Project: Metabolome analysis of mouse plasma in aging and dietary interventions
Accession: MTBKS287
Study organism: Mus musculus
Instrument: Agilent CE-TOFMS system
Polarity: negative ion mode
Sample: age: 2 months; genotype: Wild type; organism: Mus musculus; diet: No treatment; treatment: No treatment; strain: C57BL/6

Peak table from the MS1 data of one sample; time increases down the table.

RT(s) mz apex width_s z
599 60.265 5.8e3 4 -
599 77.996 4.4e3 148 -
599 58.829 4.1e3 8 -
600 91.004 5.2e3 71 -
600 106.025 2.1e3 6 -
600 666.024 1.6e3 178 -
601 124.035 2.3e3 22 -
601 152.063 2.0e3 3 -
601 73.030 1.4e3 21 -
601 92.514 1.9e3 8 -
602 58.941 4.6e3 4 -
603 60.148 7.2e3 6 -
603 60.202 6.4e3 6 -
603 152.059 1.9e3 17 -
603 118.933 1.8e3 10 -
604 61.117 2.6e3 5 -
604 118.520 1.8e3 7 -
604 121.508 1.7e3 5 -
604 118.564 1.7e3 4 -
605 92.291 3.6e3 7 -
606 60.184 6.7e3 27 -
606 58.767 4.3e3 4 -
607 61.399 2.0e3 7 -
607 106.021 1.9e3 33 -
609 165.018 4.5e3 4 -
609 152.063 1.9e3 5 -
609 682.022 1.8e3 15 -
609 58.937 4.6e3 5 -
609 92.224 4.2e3 4 -
609 104.000 2.1e3 4 -
609 118.514 1.7e3 6 -
610 121.874 1.4e3 4 -
611 134.043 2.7e3 61 -
611 118.242 1.9e3 5 -
611 118.286 1.9e3 4 -
612 219.012 4.5e3 4 -
612 121.175 2.4e3 4 -
612 62.028 2.3e3 4 -
613 60.872 2.7e3 4 -
613 121.457 1.8e3 5 -
613 99.008 7.1e3 4 -
613 61.158 2.4e3 7 -
613 113.025 2.2e3 5 -
613 92.648 1.6e3 7 -
613 117.983 1.6e3 5 -
614 77.022 1.3e3 6 -
614 67.968 1.3e3 22 -
615 121.496 1.7e3 4 -
616 123.987 1.7e3 5 -
617 120.536 3.6e3 6 -
617 62.264 1.3e3 5 -
618 152.063 1.8e3 9 -
619 92.224 4.2e3 5 -
619 58.704 4.2e3 7 -
619 72.996 1.6e3 11 -
619 115.006 1.5e3 6 -
619 60.292 5.7e3 7 -
620 60.473 4.3e3 7 -
620 60.636 3.5e3 6 -
620 94.991 2.3e3 199 -
620 62.085 1.4e3 7 -
621 118.837 1.6e3 8 -
621 118.799 1.5e3 8 -
622 59.931 7.8e3 5 -
622 75.980 2.4e3 88 -
622 124.031 2.0e3 7 -
623 60.310 5.3e3 5 -
623 194.983 2.5e3 8 -
623 61.482 1.8e3 5 -
623 117.959 1.5e3 7 -
624 60.166 6.8e3 5 -
624 121.136 2.7e3 5 -
624 92.570 1.7e3 7 -
624 344.976 1.5e3 12 -
625 121.341 2.0e3 5 -
625 61.363 1.9e3 7 -
625 118.198 1.9e3 5 -
625 121.496 1.7e3 9 -
625 62.199 1.3e3 5 -
626 58.874 4.0e3 7 -
627 62.209 1.3e3 4 -
627 120.172 7.1e3 11 -
627 91.036 2.0e3 6 -
628 94.016 4.7e3 22 -
628 92.481 2.1e3 6 -
628 118.844 1.7e3 5 -
628 682.025 1.5e3 60 -
629 121.252 2.2e3 10 -
629 58.493 2.2e3 6 -
629 96.973 1.9e3 14 -
629 120.638 3.2e3 7 -
630 60.473 4.2e3 5 -
630 60.554 3.9e3 5 -
630 118.147 2.1e3 6 -
630 121.791 1.4e3 9 -
631 92.190 5.6e3 7 -
631 61.308 2.3e3 4 -
631 121.387 1.8e3 7 -
631 118.927 1.8e3 4 -
631 60.373 4.8e3 6 -
631 61.627 1.5e3 7 -
631 92.682 1.4e3 3 -
633 120.593 3.4e3 4 -
633 62.031 2.3e3 9 -
633 75.980 2.3e3 21 -
633 120.542 3.6e3 7 -
634 275.021 2.5e3 3 -
634 121.342 1.9e3 6 -
635 134.043 3.0e3 82 -
635 92.357 3.0e3 5 -
635 60.854 2.6e3 4 -
635 72.997 1.4e3 11 -
635 58.842 4.4e3 5 -
636 120.664 3.3e3 5 -
636 118.185 1.9e3 5 -
636 124.040 1.8e3 3 -
637 73.030 2.0e3 18 -
637 152.063 1.7e3 14 -
638 60.166 6.6e3 4 -
638 60.211 6.2e3 6 -
638 58.900 4.1e3 5 -
639 60.184 6.7e3 13 -
639 61.499 1.8e3 4 -
639 61.710 1.5e3 5 -
639 61.787 1.5e3 5 -
639 62.071 1.3e3 5 -
639 120.281 5.0e3 5 -
639 194.984 2.5e3 17 -
639 61.299 2.2e3 8 -
639 121.778 1.4e3 5 -
640 60.572 3.7e3 5 -
640 121.470 1.7e3 9 -
641 59.882 8.3e3 6 -
641 75.983 2.0e3 7 -
641 61.363 1.9e3 13 -
642 58.882 3.9e3 9 -
642 92.268 3.7e3 7 -
642 118.565 1.8e3 7 -
643 77.022 1.8e3 5 -
645 77.996 4.7e3 659 -
645 121.226 2.2e3 5 -
645 92.520 2.0e3 6 -
645 120.280 5.2e3 7 -
645 124.035 2.2e3 13 -
645 61.331 2.0e3 6 -
645 121.387 1.9e3 5 -
645 118.894 1.5e3 5 -
646 60.591 3.7e3 5 -
647 58.695 4.2e3 6 -
647 60.845 2.7e3 7 -
647 62.122 1.4e3 5 -
647 60.184 6.8e3 22 -
647 60.963 2.4e3 6 -
647 92.649 1.5e3 5 -
648 60.954 2.5e3 11 -
649 120.580 3.4e3 6 -
649 118.603 1.7e3 11 -
649 60.166 7.0e3 39 -
649 294.981 2.0e3 150 -
650 58.941 4.6e3 5 -
650 121.175 2.4e3 4 -
651 152.063 1.8e3 8 -
651 118.907 1.5e3 5 -
652 122.046 2.6e3 7 -
653 60.401 4.5e3 5 -
653 60.740 2.8e3 7 -
653 120.913 2.4e3 6 -
653 92.481 2.1e3 6 -
653 106.025 1.8e3 14 -
653 61.117 2.7e3 7 -
654 118.210 2.0e3 9 -
655 92.162 5.8e3 5 -
655 60.917 2.5e3 6 -
655 61.481 1.8e3 7 -
656 120.651 3.3e3 6 -
656 58.534 2.9e3 7 -
656 150.044 1.4e3 7 -
657 92.246 3.9e3 6 -
657 92.291 3.3e3 3 -
658 60.527 3.7e3 3 -
658 86.003 1.4e3 24 -
659 194.983 2.7e3 8 -
659 118.349 1.9e3 4 -
659 118.856 1.7e3 5 -
659 118.742 1.6e3 5 -
660 60.464 4.2e3 7 -
660 118.071 1.9e3 5 -
660 61.582 1.6e3 7 -
661 92.503 2.0e3 7 -
661 150.048 1.7e3 21 -
661 122.099 1.3e3 4 -
662 120.172 7.4e3 18 -
662 62.031 2.4e3 6 -
663 60.328 5.0e3 5 -
663 58.971 4.4e3 7 -
663 60.613 3.3e3 5 -
663 120.971 2.3e3 5 -
664 60.148 7.1e3 10 -
664 106.021 1.8e3 5 -
665 61.253 2.1e3 7 -
665 61.618 1.5e3 5 -
665 89.024 1.5e3 27 -
665 118.394 2.0e3 5 -
665 61.559 1.6e3 5 -
666 144.995 2.3e3 168 -
667 61.527 1.7e3 9 -
667 65.999 1.5e3 29 -
667 60.414 4.4e3 3 -
667 118.527 1.8e3 11 -
668 119.858 7.8e3 6 -
668 118.970 1.7e3 11 -
669 124.035 2.1e3 16 -
669 60.821 2.9e3 5 -
669 152.063 2.0e3 28 -
669 61.810 1.5e3 7 -
670 92.313 3.5e3 19 -
670 60.781 2.8e3 7 -
671 106.025 2.0e3 9 -
673 120.817 2.7e3 5 -
673 121.355 1.9e3 7 -
673 121.521 1.7e3 5 -
674 120.523 3.7e3 5 -
674 61.500 1.8e3 7 -
674 62.963 1.4e3 10 -
675 58.771 4.2e3 7 -
675 58.869 4.2e3 4 -
675 60.564 3.8e3 8 -
675 120.676 3.3e3 6 -
676 121.432 1.8e3 7 -
677 129.966 2.5e3 7 -
677 120.210 6.1e3 7 -
677 118.299 2.0e3 6 -
678 120.792 2.7e3 4 -
678 122.041 2.5e3 4 -
678 61.376 2.0e3 8 -
679 60.148 7.3e3 5 -
679 120.542 3.5e3 5 -
679 118.894 1.6e3 4 -
680 60.881 2.9e3 7 -
680 131.036 2.3e3 4 -
681 60.238 6.1e3 6 -
681 120.638 3.2e3 5 -
681 94.017 4.6e3 62 -
681 58.687 4.2e3 11 -
681 118.028 1.8e3 5 -
681 61.883 1.4e3 7 -
683 92.291 3.6e3 7 -
683 61.454 1.8e3 5 -
683 123.993 1.7e3 5 -
683 120.173 7.2e3 14 -
683 60.351 5.1e3 7 -
683 58.623 4.0e3 9 -
683 58.487 2.2e3 8 -
683 91.034 1.6e3 6 -
683 77.022 1.4e3 9 -
685 60.817 2.8e3 5 -
685 120.881 2.7e3 5 -
685 92.570 1.7e3 7 -
685 118.933 1.6e3 6 -
686 120.753 2.8e3 10 -
686 118.964 1.7e3 4 -
686 61.783 1.5e3 4 -
687 92.453 2.3e3 3 -
687 106.021 1.9e3 17 -
687 60.211 6.3e3 5 -
687 94.988 2.4e3 7 -
687 118.324 2.1e3 7 -
688 58.865 4.4e3 9 -
688 58.816 4.1e3 7 -
688 118.274 1.9e3 9 -
689 124.035 2.2e3 13 -
689 58.642 3.8e3 7 -
689 120.638 3.3e3 3 -
689 61.089 3.1e3 5 -
689 61.719 1.5e3 7 -
690 61.235 2.2e3 6 -
691 60.627 3.2e3 6 -
691 118.034 1.7e3 5 -
691 72.995 1.4e3 60 -
692 60.645 3.3e3 8 -
693 60.554 3.8e3 6 -
693 62.031 2.3e3 5 -
693 121.766 1.4e3 5 -
694 118.831 1.7e3 6 -
694 89.026 1.3e3 20 -
695 60.166 6.9e3 21 -
695 118.349 1.9e3 5 -
695 62.066 1.4e3 5 -
695 120.715 3.0e3 5 -
695 60.935 2.7e3 5 -
696 60.808 2.8e3 7 -
696 118.122 1.9e3 6 -
696 61.678 1.5e3 5 -
697 119.968 6.6e3 6 -
697 123.992 1.8e3 11 -
697 92.268 3.7e3 6 -
697 61.322 2.0e3 7 -
698 60.373 4.8e3 3 -
699 60.536 3.8e3 7 -
700 118.172 2.1e3 10 -
700 77.023 2.1e3 5 -
700 60.953 2.5e3 5 -
700 118.856 1.5e3 5 -
701 60.419 4.3e3 6 -
701 118.546 2.0e3 7 -
701 121.496 1.7e3 4 -
702 194.984 2.6e3 5 -
702 106.021 1.8e3 12 -
702 60.482 4.1e3 7 -
702 194.988 2.7e3 18 -
702 118.311 2.1e3 9 -
702 61.737 1.6e3 7 -
702 61.847 1.4e3 6 -
704 60.599 3.7e3 6 -
704 118.419 1.8e3 9 -
704 58.941 4.6e3 13 -
704 120.676 3.2e3 5 -
704 121.252 2.0e3 4 -
704 152.063 1.8e3 6 -
704 92.598 1.6e3 3 -
704 118.907 1.5e3 4 -
705 121.675 1.5e3 8 -
706 121.175 2.3e3 10 -
706 123.993 1.9e3 10 -
706 121.355 1.9e3 8 -
706 121.759 1.4e3 4 -
706 121.470 1.7e3 13 -
708 92.313 3.1e3 7 -
708 118.882 1.6e3 7 -
708 124.035 2.0e3 8 -
709 59.914 7.8e3 8 -
709 118.552 1.7e3 6 -
710 60.917 2.7e3 5 -
710 58.941 4.5e3 5 -
710 61.929 1.4e3 5 -
711 683.010 1.4e3 67 -
712 120.243 5.3e3 6 -
712 120.945 2.3e3 5 -
712 61.828 1.6e3 5 -
713 120.938 2.4e3 6 -
713 66.002 1.3e3 3 -
714 60.184 6.4e3 8 -
714 94.018 4.0e3 9 -
714 120.907 2.5e3 9 -
714 61.682 1.7e3 9 -
714 118.343 1.8e3 7 -
715 60.310 5.1e3 6 -
715 61.445 2.2e3 5 -
716 682.017 4.0e3 11 -
716 61.500 2.0e3 5 -
716 118.128 1.9e3 6 -
716 118.609 1.8e3 9 -
716 61.358 2.4e3 6 -
717 94.014 4.4e3 15 -
717 58.945 4.3e3 5 -
717 77.022 1.7e3 8 -
717 62.094 1.4e3 5 -
717 92.716 1.4e3 5 -
718 134.043 2.4e3 3 -
718 106.025 1.8e3 21 -
718 123.989 1.6e3 5 -
718 60.654 3.3e3 6 -
718 118.261 2.0e3 3 -
718 124.035 2.0e3 5 -
719 118.375 1.9e3 7 -
719 344.976 1.4e3 50 -
720 119.962 6.4e3 9 -
720 60.740 3.1e3 5 -
720 121.688 1.4e3 7 -
721 92.290 3.4e3 8 -
722 58.669 3.9e3 3 -
722 61.144 2.5e3 5 -
722 152.059 1.5e3 7 -
722 119.917 7.1e3 5 -
722 194.983 2.7e3 24 -
722 121.413 1.9e3 5 -
723 120.369 4.6e3 7 -
723 60.949 2.4e3 3 -
724 118.084 1.8e3 3 -
724 123.993 1.8e3 6 -
724 60.726 3.2e3 9 -
724 120.842 2.8e3 7 -
724 61.957 1.4e3 7 -
725 61.682 1.6e3 4 -
726 58.695 4.0e3 5 -
726 118.210 2.0e3 3 -
726 60.758 2.9e3 9 -
726 121.611 1.5e3 5 -
727 120.778 2.8e3 5 -
727 118.970 1.7e3 11 -
728 61.801 1.4e3 7 -
728 152.063 1.7e3 10 -
730 194.989 2.8e3 6 -
730 118.160 1.9e3 5 -
730 61.728 1.5e3 7 -
731 92.224 4.6e3 11 -
731 118.337 1.9e3 5 -
731 118.236 1.8e3 5 -
732 118.590 1.8e3 7 -
732 62.061 1.6e3 5 -
